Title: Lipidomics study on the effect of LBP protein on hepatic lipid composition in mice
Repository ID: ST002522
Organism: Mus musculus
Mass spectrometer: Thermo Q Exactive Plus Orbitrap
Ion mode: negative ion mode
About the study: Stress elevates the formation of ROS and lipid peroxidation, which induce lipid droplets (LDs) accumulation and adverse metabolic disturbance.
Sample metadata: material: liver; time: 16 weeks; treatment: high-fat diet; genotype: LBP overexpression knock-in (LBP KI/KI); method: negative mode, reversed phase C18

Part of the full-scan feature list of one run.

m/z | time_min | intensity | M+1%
475.8835 | 20.58 | 1.3e5 | -
826.8490 | 20.58 | 1.0e5 | -
1070.7548 | 20.58 | 9.5e4 | -
611.8582 | 20.58 | 9.5e4 | -
698.8650 | 20.58 | 9.1e4 | -
1054.7769 | 20.58 | 8.4e4 | -
834.8396 | 20.58 | 7.4e4 | -
705.8177 | 20.58 | 7.2e4 | -
856.7663 | 20.58 | 4.7e4 | -
716.8379 | 20.60 | 1.6e5 | -
1012.7914 | 20.60 | 1.5e5 | -
918.8022 | 20.60 | 1.4e5 | -
756.8169 | 20.60 | 1.0e5 | -
912.7868 | 20.60 | 9.9e4 | -
763.8408 | 20.60 | 9.2e4 | -
829.8257 | 20.60 | 8.6e4 | -
599.8531 | 20.60 | 8.2e4 | -
1058.7865 | 20.60 | 7.3e4 | -
868.7912 | 20.60 | 7.2e4 | -
1064.7379 | 20.60 | 7.2e4 | -
700.9060 | 20.60 | 6.9e4 | -
433.8728 | 20.60 | 6.1e4 | -
496.9459 | 20.60 | 6.0e4 | -
528.8484 | 20.60 | 5.9e4 | -
564.9333 | 20.60 | 5.4e4 | -
339.2515 | 20.60 | 5.2e4 | -
498.9123 | 20.63 | 3.0e5 | 27
798.8086 | 20.63 | 2.6e5 | 31
634.8870 | 20.63 | 2.2e5 | -
702.8740 | 20.63 | 2.1e5 | 29
1064.8053 | 20.63 | 1.8e5 | -
843.8138 | 20.63 | 1.6e5 | -
990.7997 | 20.63 | 1.4e5 | -
395.8909 | 20.63 | 1.3e5 | -
766.8506 | 20.63 | 1.2e5 | -
614.8235 | 20.63 | 1.2e5 | -
815.8186 | 20.63 | 1.1e5 | -
986.7873 | 20.63 | 1.1e5 | -
1132.7899 | 20.63 | 1.1e5 | -
852.8139 | 20.63 | 1.0e5 | -
538.8792 | 20.63 | 8.7e4 | -
1200.7767 | 20.63 | 8.3e4 | -
902.8252 | 20.63 | 8.3e4 | -
636.8852 | 20.63 | 8.0e4 | -
980.7725 | 20.63 | 7.8e4 | -
470.8914 | 20.63 | 7.7e4 | -
920.8010 | 20.63 | 6.5e4 | -
673.8280 | 20.63 | 6.3e4 | -
681.8425 | 20.63 | 6.1e4 | -
428.9587 | 20.63 | 5.7e4 | -
720.7930 | 20.63 | 5.3e4 | -
430.9253 | 20.65 | 3.1e5 | -
870.7990 | 20.65 | 2.8e5 | -
934.7840 | 20.65 | 2.5e5 | -
594.8511 | 20.65 | 2.3e5 | -
944.8040 | 20.65 | 2.3e5 | -
730.8222 | 20.65 | 2.2e5 | 36
770.8613 | 20.65 | 1.6e5 | -
1006.7730 | 20.65 | 1.4e5 | -
624.8637 | 20.65 | 1.3e5 | -
1002.7694 | 20.65 | 1.3e5 | -
758.8624 | 20.65 | 1.3e5 | -
882.7710 | 20.65 | 1.1e5 | -
543.8706 | 20.65 | 1.1e5 | -
838.8478 | 20.65 | 9.5e4 | -
896.8089 | 20.65 | 8.9e4 | -
883.8059 | 20.65 | 8.8e4 | -
690.8749 | 20.65 | 8.8e4 | -
828.8228 | 20.65 | 8.1e4 | -
838.7811 | 20.65 | 7.8e4 | -
944.7443 | 20.65 | 7.4e4 | -
463.8779 | 20.65 | 7.2e4 | -
1126.7739 | 20.65 | 6.3e4 | -
1080.7794 | 20.65 | 6.3e4 | -
710.8222 | 20.65 | 4.5e4 | -
951.7930 | 20.65 | 4.1e4 | -
662.8371 | 20.67 | 2.2e5 | -
922.8129 | 20.67 | 1.9e5 | -
760.8363 | 20.67 | 1.2e5 | 52
688.8297 | 20.67 | 1.1e5 | -
606.8682 | 20.67 | 1.0e5 | -
1018.7472 | 20.67 | 9.4e4 | -
814.7841 | 20.67 | 9.4e4 | -
1074.7596 | 20.67 | 7.9e4 | -
864.7812 | 20.67 | 7.7e4 | -
960.7825 | 20.67 | 6.9e4 | -
755.8529 | 20.67 | 6.7e4 | -
859.7897 | 20.67 | 6.3e4 | -
831.8277 | 20.67 | 6.2e4 | -
630.8821 | 20.67 | 5.8e4 | -
621.8139 | 20.67 | 5.8e4 | -
804.8151 | 20.67 | 5.7e4 | -
432.9233 | 20.67 | 5.1e4 | -
458.8772 | 20.70 | 2.5e5 | -
332.9196 | 20.70 | 2.5e5 | -
866.7964 | 20.70 | 2.4e5 | 24
526.8652 | 20.70 | 2.0e5 | -
938.7860 | 20.70 | 1.9e5 | -
844.7989 | 20.70 | 1.4e5 | -
750.7992 | 20.70 | 1.2e5 | 33
